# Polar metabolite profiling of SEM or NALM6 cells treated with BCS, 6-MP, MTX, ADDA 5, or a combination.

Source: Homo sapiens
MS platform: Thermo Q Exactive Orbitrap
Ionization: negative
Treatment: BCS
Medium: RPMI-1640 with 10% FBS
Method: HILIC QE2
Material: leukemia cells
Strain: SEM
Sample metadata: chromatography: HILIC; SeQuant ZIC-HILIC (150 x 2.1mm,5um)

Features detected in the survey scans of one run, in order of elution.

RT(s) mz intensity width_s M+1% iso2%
541 231.990 1.8e5 3 - -
541 362.042 1.8e5 13 - -
541 281.471 1.6e5 12 - -
541 137.008 1.6e5 10 - -
541 394.761 1.4e5 3 - -
541 395.176 1.4e5 6 - -
541 227.202 1.3e5 4 - -
542 379.033 2.7e5 8 10 -
542 407.064 2.3e5 7 - -
542 346.056 2.1e6 12 13 -
542 383.047 6.6e5 11 15 -
542 383.986 6.5e5 11 15 -
542 168.044 4.7e5 12 - -
542 151.052 4.7e5 12 - -
542 169.063 3.9e5 15 - -
542 144.032 3.1e5 18 - -
542 266.088 2.5e5 14 - -
542 345.028 2.5e5 9 - -
542 333.028 2.4e5 10 - -
542 564.953 2.2e5 23 - -
542 401.057 2.2e5 20 - -
542 121.042 1.8e5 23 - -
542 445.043 1.7e5 9 - -
544 363.038 5.5e5 12 - -
544 409.044 5.0e5 9 - -
544 171.031 4.6e5 18 - -
544 408.059 3.8e5 10 - -
544 126.021 3.2e5 21 - -
544 390.037 2.8e5 10 - -
544 137.037 2.5e5 16 - -
544 165.021 2.0e5 18 - -
544 405.029 1.9e5 6 - -
544 185.113 1.9e5 19 - -
544 116.037 1.9e5 16 - -
544 408.047 1.6e5 6 - -
544 242.177 1.5e5 29 - -
545 391.033 1.0e6 10 17 8
545 662.104 1.9e6 9 29 5
545 540.054 1.5e6 9 30 7
545 349.059 1.2e6 7 13 -
545 212.076 1.2e6 29 - -
545 80.965 7.7e5 32 - -
545 317.032 6.1e5 6 4 -
545 193.025 4.3e5 7 - -
545 390.049 3.8e5 10 35 98
545 363.057 3.6e5 11 - -
545 348.063 3.2e5 7 - -
545 429.049 2.8e5 7 - -
545 341.073 2.7e5 7 - -
545 333.047 2.6e5 11 - -
545 185.988 2.3e5 29 - -
546 361.023 1.9e5 6 - -
546 261.062 9.4e5 20 18 -
546 387.038 7.9e5 6 8 56
546 199.037 5.3e5 9 - -
546 347.043 5.0e5 6 - -
546 141.021 4.1e5 26 - -
546 157.125 3.6e5 29 - -
546 276.073 3.2e5 26 - -
546 396.971 2.2e5 8 - -
546 390.998 2.0e5 9 - -
546 421.063 1.9e5 6 - -
546 256.237 1.9e5 13 - -
546 277.944 1.7e5 7 - -
546 316.036 1.7e5 6 - -
546 394.052 1.6e5 6 - -
546 461.075 1.5e5 15 - -
546 448.078 1.5e5 6 - -
546 479.086 1.4e5 7 - -
546 331.049 1.4e5 6 - -
548 449.075 6.3e5 7 10 -
548 447.060 2.0e5 10 - -
548 89.024 1.5e6 13 - -
548 343.042 1.3e6 16 17 3
548 203.021 8.4e5 19 - -
548 369.057 6.7e5 6 4 -
548 146.067 6.4e5 10 - -
548 102.020 5.9e5 26 - -
548 88.988 5.7e5 16 - -
548 217.036 5.5e5 10 - -
548 263.041 4.6e5 21 - -
548 365.037 3.6e5 6 - -
548 131.000 3.5e5 12 - -
548 280.068 3.1e5 6 - -
548 522.088 2.8e5 10 37 -
548 233.155 2.5e5 10 - -
548 139.005 2.3e5 4 - -
548 333.077 2.1e5 4 - -
548 306.055 2.1e5 4 - -
548 291.975 1.9e5 4 - -
548 386.042 1.9e5 6 - -
548 273.092 1.8e5 23 - -
548 309.916 1.8e5 7 - -
548 303.054 1.8e5 7 - -
548 559.972 1.7e5 9 - -
548 391.068 1.6e5 4 - -
548 478.069 1.6e5 6 - -
548 506.096 1.5e5 7 - -
548 496.095 1.4e5 31 - -
549 456.087 4.8e5 15 - -
549 609.937 1.7e5 20 - -
549 339.058 5.4e5 9 - -
549 840.146 5.0e5 4 - -
549 271.004 4.6e5 7 - -
549 155.000 4.4e5 15 - -
549 264.073 3.0e5 7 - -
549 230.067 2.8e5 12 - -
549 369.004 2.8e5 9 - -
549 271.058 2.7e5 4 - -
549 304.068 2.6e5 7 - -
551 607.939 2.0e6 15 - -
551 332.076 1.0e6 44 - -
551 379.052 5.8e5 10 - -
551 393.079 3.7e5 9 9 -
551 233.031 3.7e5 7 - -
551 395.084 3.1e5 4 - -
552 127.053 1.9e6 15 - -
552 126.004 1.1e6 9 - -
552 303.466 6.6e5 7 - -
552 457.088 3.4e5 4 - -
552 348.061 3.4e5 4 - -
554 375.003 1.6e6 16 - -
554 272.089 1.4e6 56 - -
554 131.036 1.4e6 18 - -
554 73.029 1.2e6 13 - -
554 322.022 8.6e5 11 - -
554 405.067 6.2e5 4 - -
554 608.942 4.9e5 16 - -
554 571.053 4.5e5 4 - -
555 231.063 1.3e6 11 3 -
555 353.993 1.1e6 15 7 -
555 276.987 5.5e5 4 - -
555 570.999 5.0e5 4 - -
555 260.993 4.4e5 4 - -
555 301.043 4.2e5 4 - -
555 364.991 3.8e5 4 - -
555 359.061 3.8e5 4 - -
557 157.015 1.8e6 20 - -
557 72.993 8.9e5 23 - -
558 389.013 5.9e5 24 - -
558 230.067 4.7e5 4 - -
558 317.052 4.5e5 4 - -
558 290.088 4.4e5 4 - -
558 407.013 4.3e5 4 - -
558 423.079 3.8e5 10 - -
560 570.998 1.2e6 4 47 -
560 276.987 1.1e6 4 - -
560 374.054 6.1e5 16 - -
560 539.025 6.1e5 4 - -
560 363.038 5.4e5 4 - -
560 347.043 5.2e5 4 - -
560 565.037 5.2e5 4 4 -
560 390.049 4.3e5 4 - -
560 335.043 4.2e5 4 - -
561 182.010 2.0e6 35 - -
561 229.977 1.4e6 20 - -
561 290.990 6.8e5 4 - -
561 426.938 4.7e5 4 - -
561 319.079 4.1e5 4 - -
561 348.057 3.9e5 4 - -
561 375.014 3.8e5 4 - -
561 449.075 3.6e5 4 - -
563 406.009 1.8e6 28 - -
563 88.012 1.3e6 23 - -
563 175.059 1.1e6 13 - -
563 253.002 1.1e6 16 - -
563 549.058 7.1e5 16 - -
563 432.061 4.8e5 12 - -
563 332.064 3.0e5 4 - -
564 234.992 6.0e5 19 - -
564 393.014 4.1e5 19 - -
564 459.088 1.7e5 12 15 -
564 112.990 1.7e6 26 - -
564 445.091 3.6e5 4 12 -
564 472.056 3.6e5 32 - -
564 437.021 3.4e5 12 - -
564 376.006 3.3e5 15 - -
565 364.992 1.9e6 4 18 8
565 570.999 1.5e6 5 22 -
565 260.993 7.6e5 6 - -
565 276.988 6.3e5 7 - -
565 539.025 4.2e5 6 - -
565 262.076 1.0e6 8 - -
565 176.091 6.9e5 7 - -
565 259.046 5.3e5 15 - -
565 391.089 4.2e5 21 - -
567 131.048 1.3e6 13 - -
567 327.047 1.1e6 13 7 -
567 382.985 5.6e5 22 - -
567 242.068 4.0e5 9 - -
567 381.049 3.2e5 4 - -
567 397.110 2.6e5 4 - -
567 337.078 2.4e5 4 - -
567 363.069 2.1e5 4 - -
568 489.069 4.8e5 13 - -
568 135.058 4.4e5 15 - -
568 468.099 4.1e5 7 - -
568 128.000 4.0e5 12 - -
568 314.052 3.1e5 6 - -
568 535.075 2.4e5 19 - -
568 538.028 2.4e5 6 - -
568 383.977 2.2e5 16 - -
568 301.057 2.2e5 4 - -
568 395.084 2.0e5 4 - -
570 291.072 5.3e5 13 6 -
570 292.067 1.2e6 15 - -
570 337.089 8.1e5 11 - -
570 188.057 6.7e5 10 - -
570 169.015 6.6e5 12 - -
570 153.021 5.7e5 12 - -
570 146.019 5.2e5 13 - -
570 254.991 5.1e5 4 - -
570 141.021 4.6e5 9 - -
570 534.958 4.5e5 6 - -
570 229.047 4.0e5 8 - -
570 168.013 3.7e5 15 - -
570 507.080 3.4e5 6 - -
570 682.132 3.1e5 13 - -
570 505.064 2.9e5 15 - -
570 376.089 2.4e5 6 - -
570 229.035 2.1e5 7 - -
570 337.991 2.0e5 7 - -
570 383.987 2.0e5 4 - -
570 550.060 1.7e5 23 - -
571 393.048 2.1e6 12 15 -
571 247.046 1.5e6 22 14 -
571 213.982 7.5e5 20 - -
571 219.052 6.5e5 10 - -
571 461.075 6.0e5 10 14 -
571 392.052 5.5e5 11 - -
571 183.030 4.7e5 10 - -
571 255.062 4.6e5 8 - -
571 293.051 4.5e5 9 - -
571 327.034 4.0e5 10 9 -
571 375.055 3.2e5 7 - -
571 226.018 3.1e5 4 - -
571 379.089 3.0e5 19 - -
571 231.051 2.9e5 13 - -
571 477.069 2.8e5 11 - -
571 222.044 2.8e5 4 - -
571 460.077 2.7e5 6 - -
571 360.094 2.4e5 9 - -
571 259.057 2.2e5 9 - -
571 278.052 2.1e5 9 - -
571 465.070 1.9e5 10 - -
571 233.031 1.8e5 4 - -
571 322.050 1.7e5 25 - -
571 237.062 1.7e5 4 - -
571 396.971 1.5e5 15 - -
571 341.072 1.5e5 4 - -
571 378.069 1.4e5 3 - -
571 319.031 1.4e5 15 - -
572 535.027 3.5e5 28 - -
572 410.102 3.0e5 28 - -
573 278.060 9.9e5 13 17 -
573 367.069 5.5e5 6 - -
573 369.057 5.2e5 18 22 -
573 345.058 4.6e5 12 - -
573 359.060 4.0e5 4 - -
573 317.032 3.5e5 16 - -
573 389.084 2.8e5 12 - -
573 243.062 2.4e5 4 - -
573 309.046 1.7e5 4 - -
573 316.036 1.5e5 9 - -
573 333.027 1.2e5 15 - -
574 361.022 1.9e5 11 - -
574 321.047 1.6e6 25 - -
574 319.078 3.5e5 15 - -
574 171.031 2.7e5 41 - -
574 131.025 2.4e5 16 - -
574 390.998 2.2e5 10 - -
574 123.010 2.0e5 23 - -
574 523.075 1.7e5 7 - -
574 395.054 1.4e5 6 - -
574 290.052 1.2e5 9 - -
576 389.034 4.0e5 10 - -
576 426.070 3.1e5 6 31 -
576 295.067 3.0e5 15 - -
576 206.031 2.9e5 25 - -
576 275.013 2.8e5 12 - -
576 138.987 2.6e5 20 - -
576 344.048 2.5e5 7 - -
576 110.992 2.2e5 22 - -
576 389.053 2.1e5 4 - -
576 229.987 1.8e5 6 - -
576 495.081 1.6e5 7 - -
576 332.062 1.6e5 16 - -
576 230.067 1.6e5 6 - -
576 151.995 1.3e5 6 - -
576 431.095 1.3e5 6 - -
577 353.073 1.3e5 10 - -
577 534.123 1.4e6 12 22 -
577 573.032 1.1e6 13 - -
577 344.060 6.8e5 11 - -
577 276.073 5.5e5 7 - -
577 349.042 4.8e5 30 - -
577 249.062 4.4e5 10 - -
577 262.057 4.2e5 19 - -
577 392.065 3.9e5 30 - -
577 287.041 3.8e5 12 6 -
577 258.985 3.5e5 4 - -
577 333.068 3.4e5 49 - -
577 125.026 3.3e5 25 - -
577 100.988 2.5e5 4 - -
577 251.041 2.4e5 16 - -
577 409.008 2.2e5 13 - -
577 242.177 2.2e5 6 - -
577 426.058 2.1e5 6 - -
577 259.977 2.0e5 3 - -
577 115.078 1.8e5 7 - -
577 362.993 1.6e5 9 - -
577 303.053 1.5e5 9 - -
577 233.031 1.5e5 4 - -
577 373.058 1.4e5 4 - -
577 690.174 1.4e5 13 - -
577 316.068 1.4e5 32 - -
577 248.078 1.4e5 9 - -
577 433.063 1.3e5 23 - -
577 293.071 1.2e5 13 - -
579 152.061 1.7e6 10 - -
579 168.029 1.1e6 12 - -
579 104.036 9.5e5 13 - -
579 550.118 8.0e5 15 - -
579 262.018 6.2e5 12 - -
579 74.025 5.9e5 16 - -
579 147.044 5.6e5 10 - -
579 175.042 5.6e5 6 - -
579 315.081 5.5e5 7 - -
579 175.009 3.8e5 7 - -
579 353.009 3.5e5 15 23 -
579 208.047 3.1e5 15 - -
579 118.016 2.4e5 19 - -
579 134.051 2.2e5 9 - -
579 119.000 1.6e5 12 - -
579 909.220 1.6e5 9 - -
579 355.052 1.5e5 4 - -
579 449.094 1.4e5 4 - -
579 390.081 1.3e5 9 - -
580 409.099 1.4e6 33 - -
580 329.112 6.7e5 9 12 -
580 589.026 4.7e5 12 23 -
580 154.016 4.3e5 10 - -
580 580.066 3.5e5 10 38 -
580 108.043 3.4e5 10 - -
580 351.094 3.0e5 18 - -
580 322.078 2.3e5 20 - -
580 333.047 2.2e5 7 - -
580 127.053 1.8e5 12 - -
580 245.063 1.5e5 4 - -
580 380.048 1.3e5 9 - -
581 396.999 1.9e6 13 20 5
581 427.055 9.9e5 3 14 -
581 408.059 4.9e5 11 17 -
581 358.091 4.0e5 10 20 -
581 568.130 2.5e5 13 - -
581 426.057 2.3e5 3 - -
581 258.062 2.2e5 7 - -
581 505.144 2.0e5 10 15 -
581 551.121 1.7e5 11 - -
582 169.993 1.5e6 23 - -
582 214.049 1.2e6 12 - -
582 374.086 3.5e5 16 16 -
582 160.026 2.8e5 29 - -
582 574.035 2.8e5 13 - -
582 102.020 2.7e5 28 - -
582 893.226 2.2e5 12 - -
582 756.101 2.1e5 10 - -
582 172.027 2.0e5 22 - -
582 319.048 1.6e5 16 - -
583 175.087 9.1e5 12 - -
583 405.068 3.8e5 18 - -
583 88.004 3.4e5 41 - -
583 152.013 3.2e5 16 - -
583 190.073 2.9e5 15 - -
583 185.970 2.7e5 23 - -
583 218.036 2.3e5 15 - -
583 242.080 1.9e5 13 - -
583 146.002 1.6e5 6 - -
583 154.029 1.6e5 9 - -
583 174.014 1.5e5 19 - -
583 151.005 1.2e5 6 - -
584 122.987 6.0e5 16 - -
584 717.192 2.5e5 9 - -
584 162.042 2.0e5 31 - -
584 235.046 1.7e5 3 - -
584 549.134 1.5e5 13 - -
584 234.062 1.3e5 15 - -
584 281.249 1.3e5 4 - -
584 136.035 1.3e5 10 - -
586 366.068 8.3e5 19 20 -
586 248.042 1.5e5 22 - -
586 78.959 1.4e6 12 - -
586 168.044 1.2e6 16 - -
586 134.049 5.4e5 19 - -
586 95.962 3.4e5 18 - -
586 337.042 2.9e5 18 - -
586 116.984 2.4e5 38 - -
586 218.068 2.1e5 12 - -
586 227.202 1.4e5 16 - -
586 228.052 1.3e5 9 - -
